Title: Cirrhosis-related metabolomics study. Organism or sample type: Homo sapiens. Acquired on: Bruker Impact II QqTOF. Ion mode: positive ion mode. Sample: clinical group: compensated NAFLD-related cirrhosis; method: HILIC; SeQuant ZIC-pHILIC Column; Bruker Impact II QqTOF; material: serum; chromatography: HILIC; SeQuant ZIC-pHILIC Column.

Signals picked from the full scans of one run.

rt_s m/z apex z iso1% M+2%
1925 240.051 4.5e2 - - -
1927 73.065 5.6e2 - - -
1927 128.026 4.5e2 - - -
1927 211.168 7.2e2 - - -
1927 109.101 6.4e2 - - -
1927 251.988 5.3e2 - - -
1927 141.091 4.6e2 - - -
1929 681.483 1.5e3 - - -
1929 213.147 5.7e2 - - -
1929 391.283 5.7e2 - - -
1929 124.039 4.8e2 - - -
1929 163.133 4.0e2 - - -
1929 239.164 3.8e2 - - -
1930 345.208 6.9e2 - - -
1930 153.066 6.7e2 - - -
1930 328.283 6.7e2 - - -
1931 172.133 7.5e2 - - -
1931 171.137 6.7e2 - - -
1931 388.254 7.0e2 - - -
1933 126.054 7.3e2 - - -
1933 86.060 5.5e2 - - -
1933 162.075 4.3e2 - - -
1934 128.081 9.2e2 - - -
1934 347.195 5.9e2 - - -
1934 244.191 4.9e2 - - -
1935 185.116 7.8e2 - - -
1935 309.279 5.3e2 - - -
1938 137.070 6.8e2 - - -
1938 216.123 6.1e2 - - -
1940 240.053 5.1e2 - - -
1941 145.133 9.8e2 - - -
1941 272.221 5.4e2 - - -
1941 141.113 8.2e2 - - -
1941 159.065 7.2e2 - - -
1941 295.263 4.9e2 - - -
1941 97.065 3.7e2 - - -
1943 211.170 1.0e3 - - -
1943 102.128 6.7e2 - - -
1943 213.186 5.3e2 - - -
1944 723.940 7.0e2 - - -
1944 251.989 6.5e2 - - -
1944 313.273 4.7e2 - - -
1944 284.266 4.5e2 - - -
1944 123.081 4.5e2 - - -
1944 227.165 9.7e2 - - -
1945 183.137 6.4e2 - - -
1945 382.083 5.7e2 - - -
1945 95.087 4.5e2 - - -
1946 246.206 1.1e3 - - -
1946 110.060 6.3e2 - - -
1946 265.215 6.0e2 - - -
1946 251.185 5.5e2 - - -
1946 239.148 5.4e2 - - -
1946 309.225 3.7e2 - - -
1947 419.316 6.1e2 - - -
1947 115.087 5.9e2 - - -
1949 73.065 5.6e2 - - -
1949 209.153 3.9e2 - - -
1951 663.455 1.1e3 - - -
1951 213.148 7.5e2 - - -
1951 153.065 6.8e2 - - -
1951 199.169 6.4e2 - - -
1951 133.104 6.1e2 - - -
1951 298.282 6.0e2 - - -
1951 314.270 6.8e2 - - -
1951 300.289 5.7e2 - - -
1951 167.106 5.1e2 - - -
1952 240.053 4.9e2 - - -
1953 171.137 5.1e2 - - -
1955 253.216 5.4e2 - - -
1955 199.131 5.1e2 - - -
1955 345.205 7.1e2 - - -
1955 199.096 6.5e2 - - -
1956 315.232 1.0e3 - - -
1956 283.226 8.7e2 - - -
1956 123.080 5.2e2 - - -
1957 197.153 3.7e2 - - -
1959 326.314 4.3e2 - - -
1960 241.003 1.1e3 - - -
1960 300.253 7.8e2 - - -
1960 137.071 7.6e2 - - -
1960 153.090 6.7e2 - - -
1960 166.086 5.4e2 - - -
1961 147.113 6.8e2 - - -
1962 152.081 5.7e2 - - -
1962 251.988 5.2e2 - - -
1962 143.081 5.0e2 - - -
1962 225.184 4.7e2 - - -
1964 314.269 9.3e2 - - -
1964 251.185 7.7e2 - - -
1964 124.039 6.3e2 - - -
1967 283.263 1.7e3 - - -
1967 269.211 1.4e3 - - -
1967 664.458 6.5e2 - - -
1967 109.102 6.5e2 - - -
1967 353.341 5.4e2 - - -
1968 217.162 5.9e2 - - -
1968 328.286 5.7e2 - - -
1969 325.310 1.5e3 - - -
1969 420.331 9.0e2 - - -
1969 272.222 5.9e2 - - -
1969 239.200 5.6e2 - - -
1969 144.982 3.7e2 - - -
1970 241.180 1.0e3 - - -
1970 119.088 8.1e2 - - -
1970 244.190 6.9e2 - - -
1970 128.026 6.0e2 - - -
1970 388.254 5.1e2 - - -
1970 342.301 4.8e2 - - -
1970 253.216 4.1e2 - - -
1970 419.321 3.7e2 - - -
1971 311.294 2.0e3 - - -
1971 241.215 9.7e2 - - -
1971 89.060 6.2e2 - - -
1971 101.071 5.5e2 - - -
1973 185.153 9.1e2 - - -
1973 339.328 7.9e2 - - -
1973 153.090 7.0e2 - - -
1973 298.281 5.2e2 - - -
1973 181.072 6.1e2 - - -
1973 100.076 5.1e2 - - -
1973 237.185 4.5e2 - - -
1975 124.087 8.9e2 - - -
1975 153.065 5.6e2 - - -
1975 344.225 5.0e2 - - -
1976 696.925 6.5e2 - - -
1976 628.379 6.0e2 - - -
1976 382.085 5.0e2 - - -
1976 420.333 7.4e2 - - -
1976 95.085 4.1e2 - - -
1978 183.138 7.0e2 - - -
1978 244.188 6.5e2 - - -
1979 311.258 7.9e2 - - -
1979 391.285 7.4e2 - - -
1979 163.133 7.3e2 - - -
1979 152.082 6.4e2 - - -
1979 328.321 4.9e2 - - -
1980 225.184 4.5e2 - - -
1982 382.082 7.6e2 - - -
1982 193.142 4.1e2 - - -
1982 314.269 6.1e2 - - -
1982 159.065 5.5e2 - - -
1983 339.326 8.0e2 - - -
1983 197.153 5.5e2 - - -
1986 328.285 6.4e2 - - -
1986 309.228 5.6e2 - - -
1986 239.201 4.6e2 - - -
1987 213.184 7.8e2 - - -
1987 181.071 5.4e2 - - -
1987 255.195 9.9e2 - - -
1987 339.332 8.1e2 - - -
1987 199.097 7.8e2 - - -
1987 325.275 6.5e2 - - -
1987 240.054 5.7e2 - - -
1987 253.216 4.0e2 - - -
1988 117.091 6.4e2 - - -
1988 371.312 4.2e2 - - -
1990 329.211 7.7e2 - - -
1990 427.382 3.9e2 - - -
1990 241.216 7.8e2 - - -
1990 185.116 7.0e2 - - -
1990 172.133 6.8e2 - - -
1990 300.255 6.1e2 - - -
1990 229.198 5.8e2 - - -
1992 199.169 9.0e2 - - -
1992 113.060 8.2e2 - - -
1993 344.227 6.4e2 - - -
1993 348.312 5.3e2 - - -
1993 682.487 5.0e2 - - -
1994 128.081 6.9e2 - - -
1994 391.284 6.1e2 - - -
1995 297.278 1.8e3 - - -
1995 269.247 1.6e3 - - -
1995 331.287 1.0e3 - - -
1995 251.991 4.3e2 - - -
1996 313.272 5.1e2 - - -
1997 664.459 7.3e2 - - -
1997 216.122 6.5e2 - - -
1997 110.060 5.1e2 - - -
1999 283.226 1.0e3 - - -
1999 109.102 4.8e2 - - -
1999 143.082 4.4e2 - - -
1999 101.060 3.7e2 - - -
1999 339.327 9.3e2 - - -
1999 199.132 5.7e2 - - -
1999 419.316 4.9e2 - - -
1999 171.137 4.4e2 - - -
2002 315.230 1.1e3 - - -
2002 227.201 9.5e2 - - -
2002 339.344 7.0e2 - - -
2002 309.278 6.2e2 - - -
2002 136.062 1.0e3 - - -
2002 200.165 5.2e2 - - -
2002 314.272 7.0e2 - - -
2002 342.302 5.5e2 - - -
2004 133.104 6.6e2 - - -
2004 244.190 5.7e2 - - -
2004 281.247 5.2e2 - - -
2004 153.091 5.1e2 - - -
2004 376.344 5.0e2 - - -
2005 298.279 7.4e2 - - -
2005 181.123 4.2e2 - - -
2005 163.133 4.1e2 - - -
2008 119.088 7.3e2 - - -
2008 314.268 6.2e2 - - -
2008 561.314 4.7e2 - - -
2008 376.341 5.9e2 - - -
2008 353.342 4.6e2 - - -
2009 433.242 1.0e3 - - -
2010 181.072 8.1e2 - - -
2010 286.238 7.8e2 - - -
2010 344.227 5.9e2 - - -
2010 419.315 5.6e2 - - -
2011 239.148 5.7e2 - - -
2011 300.288 5.3e2 - - -
2011 226.074 4.4e2 - - -
2011 110.060 6.3e2 - - -
2011 209.153 4.2e2 - - -
2013 314.305 5.2e2 - - -
2013 758.573 5.0e2 - - -
2013 663.456 1.3e3 - - -
2013 210.086 8.1e2 - - -
2013 141.091 5.9e2 - - -
2015 283.227 9.1e2 - - -
2015 279.229 5.8e2 - - -
2015 168.069 5.4e2 - - -
2015 284.267 4.6e2 - - -
2015 269.213 9.2e2 - - -
2015 723.938 5.9e2 - - -
2015 159.064 5.8e2 - - -
2017 696.928 5.3e2 - - -
2017 155.106 4.9e2 - - -
2017 227.165 9.7e2 - - -
2017 313.274 5.8e2 - - -
2019 124.087 6.8e2 - - -
2019 128.082 7.3e2 - - -
2019 314.272 6.7e2 - - -
2019 117.091 6.0e2 - - -
2019 296.115 5.5e2 - - -
2020 167.107 6.6e2 - - -
2020 113.071 5.2e2 - - -
2020 217.162 4.4e2 - - -
2021 227.163 6.2e2 - - -
2021 200.165 5.6e2 - - -
2021 153.091 5.4e2 - - -
2021 124.040 5.3e2 - - -
2021 101.060 5.2e2 - - -
2021 299.255 3.4e2 - - -
2023 663.454 1.1e3 - - -
2023 168.069 6.1e2 - - -
2024 313.274 5.8e2 - - -
2024 258.205 5.7e2 - - -
2024 115.087 7.9e2 - - -
2025 246.206 1.2e3 - - -
2025 89.071 5.6e2 - - -
2026 419.314 5.0e2 - - -
2026 193.142 4.6e2 - - -
2026 342.301 4.5e2 - - -
2026 163.132 4.4e2 - - -
2027 281.248 6.6e2 - - -
2027 433.236 6.3e2 - - -
2028 213.185 6.8e2 - - -
2028 267.230 4.9e2 - - -
2029 433.245 6.3e2 - - -
2029 110.060 5.6e2 - - -
2029 109.102 5.1e2 - - -
2029 328.284 4.4e2 - - -
2029 244.190 8.4e2 - - -
2029 682.488 6.3e2 - - -
2029 229.200 5.5e2 - - -
2029 696.928 5.4e2 - - -
2029 199.133 5.3e2 - - -
2029 309.279 3.7e2 - - -
2030 171.101 9.4e2 - - -
2031 420.335 6.5e2 - - -
2031 102.128 6.1e2 - - -
2031 167.107 5.2e2 - - -
2033 89.060 8.8e2 - - -
2033 153.066 5.9e2 - - -
2037 155.106 7.1e2 - - -
2037 325.274 6.6e2 - - -
2037 199.169 6.1e2 - - -
2037 239.147 4.6e2 - - -
2037 95.086 4.3e2 - - -
2037 89.071 5.3e2 - - -
2037 97.065 4.9e2 - - -
2037 251.989 4.9e2 - - -
2039 251.188 5.5e2 - - -
2039 226.073 3.9e2 - - -
2039 128.026 6.6e2 - - -
2039 101.060 5.5e2 - - -
2042 168.075 6.1e2 - - -
2042 298.281 4.5e2 - - -
2042 279.232 3.8e2 - - -
2042 419.315 6.0e2 - - -
2042 227.200 6.0e2 - - -
2044 110.060 7.1e2 - - -
2044 314.269 6.7e2 - - -
2048 246.207 8.4e2 - - -
2048 89.060 5.8e2 - - -
2048 199.131 5.4e2 - - -
2048 696.931 4.6e2 - - -
2048 723.938 4.3e2 - - -
2048 159.065 5.6e2 - - -
2050 269.208 7.9e2 - - -
2051 296.116 6.6e2 - - -
2051 561.316 4.9e2 - - -
2052 172.133 7.6e2 - - -
2052 213.184 6.5e2 - - -
2052 272.222 6.4e2 - - -
2052 73.065 6.1e2 - - -
2052 181.123 5.0e2 - - -
2053 403.093 7.9e2 - - -
2053 344.228 5.9e2 - - -
2053 348.312 5.2e2 - - -
2054 213.147 7.1e2 - - -
2054 113.071 5.9e2 - - -
2054 239.150 5.7e2 - - -
2057 528.270 5.6e2 - - -
2057 185.153 5.5e2 - - -
2057 162.076 5.2e2 - - -
2057 391.281 4.9e2 - - -
2059 181.072 7.0e2 - - -
2059 153.066 6.6e2 - - -
2059 325.274 5.2e2 - - -
2060 144.982 4.9e2 - - -
2062 272.220 4.0e2 - - -
2063 309.229 5.6e2 - - -
2063 163.133 4.9e2 - - -
2063 279.232 4.0e2 - - -
2064 286.237 5.9e2 - - -
2065 368.067 8.5e2 - - -
2065 117.091 4.5e2 - - -
2065 315.232 1.1e3 - - -
2065 227.171 5.2e2 - - -
2065 137.071 4.5e2 - - -
2065 300.255 4.4e2 - - -
2067 110.061 5.6e2 - - -
2067 332.288 3.5e2 - - -
2070 172.133 6.9e2 - - -
2070 241.179 5.6e2 - - -
2070 127.075 5.4e2 - - -
2070 113.071 4.9e2 - - -
2073 330.216 4.0e2 - - -
2074 344.227 6.7e2 - - -
2074 185.117 6.6e2 - - -
2074 309.227 4.5e2 - - -
2076 313.275 5.1e2 - - -
2077 227.166 7.1e2 - - -
2079 159.065 6.8e2 - - -
2079 162.076 7.2e2 - - -
2079 226.076 6.3e2 - - -
2079 126.067 5.5e2 - - -
2081 101.060 6.4e2 - - -
2081 360.319 4.2e2 - - -
2081 144.102 1.1e3 - - -
2081 300.255 6.3e2 - - -
2082 226.181 4.4e2 - - -
2085 227.201 5.5e2 - - -
2085 89.071 5.3e2 - - -
2085 185.154 5.6e2 - - -
2085 283.227 5.0e2 - - -
2089 144.983 5.5e2 - - -
2089 286.238 4.6e2 - - -
2091 528.272 5.3e2 - - -
2091 129.102 5.5e2 - - -
2091 426.211 4.1e2 - - -
2092 110.060 4.5e2 - - -
2094 239.148 7.0e2 - - -
2094 403.096 6.6e2 - - -
2094 101.071 4.3e2 - - -
2097 309.228 5.8e2 - - -
2097 124.039 4.1e2 - - -
